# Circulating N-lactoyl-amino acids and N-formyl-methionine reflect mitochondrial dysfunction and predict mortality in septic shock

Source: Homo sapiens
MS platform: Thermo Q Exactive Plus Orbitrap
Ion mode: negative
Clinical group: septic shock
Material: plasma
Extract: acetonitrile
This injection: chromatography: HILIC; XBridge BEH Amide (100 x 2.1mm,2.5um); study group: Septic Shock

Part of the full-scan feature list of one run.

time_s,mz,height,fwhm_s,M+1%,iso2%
93,738.508,8.3e5,6,47,-
94,157.123,5.0e6,6,10,-
94,816.577,4.5e6,7,48,-
94,818.591,1.9e6,7,38,11
94,844.607,9.6e5,8,50,18
96,167.108,2.3e6,6,10,-
96,246.075,2.3e6,6,22,-
96,279.614,1.7e6,6,24,-
96,167.035,1.5e6,5,8,-
96,213.150,1.3e6,6,14,-
96,185.118,1.1e6,6,10,-
96,215.165,8.2e5,5,12,-
97,143.108,1.3e7,6,9,-
97,165.092,1.1e7,5,11,-
97,280.622,2.7e6,6,27,-
97,187.134,2.2e6,6,10,-
97,101.025,1.7e6,7,5,-
97,148.041,1.2e6,6,9,-
97,107.050,1.2e6,5,-,-
97,98.025,9.9e5,12,-,-
97,885.550,9.8e5,4,55,19
97,151.040,8.2e5,5,8,-
98,299.025,1.0e7,5,10,31
98,498.290,3.0e6,5,31,-
98,182.046,2.7e6,11,7,-
98,111.020,2.1e6,6,4,-
99,129.056,9.6e7,14,7,1
99,393.112,1.2e7,7,16,3
99,263.049,9.6e6,8,9,1
99,323.070,7.2e6,8,11,2
99,220.043,1.1e6,7,6,-
99,309.054,7.6e5,12,-,-
100,582.378,1.5e6,6,33,9
100,141.092,8.9e5,17,-,-
101,326.045,1.8e7,12,10,2
101,580.362,1.8e6,6,34,-
101,254.623,1.5e6,6,30,-
101,602.347,8.9e5,6,34,15
103,554.347,7.6e6,6,27,6
103,578.347,2.4e6,6,30,-
103,537.331,1.1e6,6,26,-
103,524.278,8.1e5,6,31,-
104,255.631,1.7e6,5,29,-
107,87.009,3.1e6,6,4,-
107,146.966,1.4e6,8,-,-
107,378.076,8.0e5,10,15,-
109,179.058,4.9e6,13,7,-
110,498.290,7.7e5,10,31,3
111,87.009,3.8e6,10,3,1
111,90.019,2.1e6,12,-,-
111,114.020,1.0e6,10,6,-
117,115.040,1.4e7,16,6,1
117,254.982,3.5e6,7,6,4
117,141.017,2.1e6,40,-,-
117,155.002,8.7e5,90,3,4
123,78.919,1.4e7,4,-,-
123,140.919,1.8e6,5,-,-
123,178.844,1.3e6,5,-,-
124,142.917,1.9e6,6,1,-
126,80.917,2.6e7,5,-,-
127,178.844,1.3e6,15,-,-
128,184.823,2.6e6,13,-,-
128,426.055,1.1e6,23,17,9
128,162.841,9.7e5,11,-,-
129,80.917,3.0e7,10,-,-
129,182.825,5.2e6,13,-,-
129,180.827,2.8e6,13,-,-
129,142.917,1.9e6,13,1,-
129,160.843,1.8e6,12,-,-
129,121.030,1.4e6,21,8,-
129,180.842,1.3e6,19,-,-
129,177.870,9.3e5,11,-,-
129,158.845,9.3e5,11,-,-
130,100.004,1.3e6,15,4,-
132,78.919,2.6e7,11,-,-
132,72.993,1.6e6,16,2,-
133,80.917,2.9e7,7,-,-
134,78.919,2.1e7,5,-,-
134,211.073,9.4e5,12,-,-
135,151.051,1.6e6,13,8,-
138,101.025,5.5e6,5,4,1
139,107.051,1.1e6,16,-,-
141,101.025,5.3e6,8,5,1
141,131.071,2.7e6,20,7,-
141,554.347,2.1e6,29,30,6
143,194.046,3.7e6,23,9,-
143,101.061,1.8e6,64,-,-
147,141.017,2.6e6,30,-,-
152,75.009,3.1e6,8,-,-
152,255.631,7.9e5,37,-,-
153,165.042,5.2e6,10,6,1
153,115.040,3.3e6,13,6,-
153,87.009,1.9e6,4,-,-
153,90.019,8.7e5,4,-,-
154,94.981,1.9e6,11,-,-
154,172.958,1.2e6,10,-,-
156,288.620,1.8e6,10,29,-
156,116.929,1.2e6,13,-,-
157,87.009,3.4e7,5,3,1
157,75.009,3.0e6,9,3,-
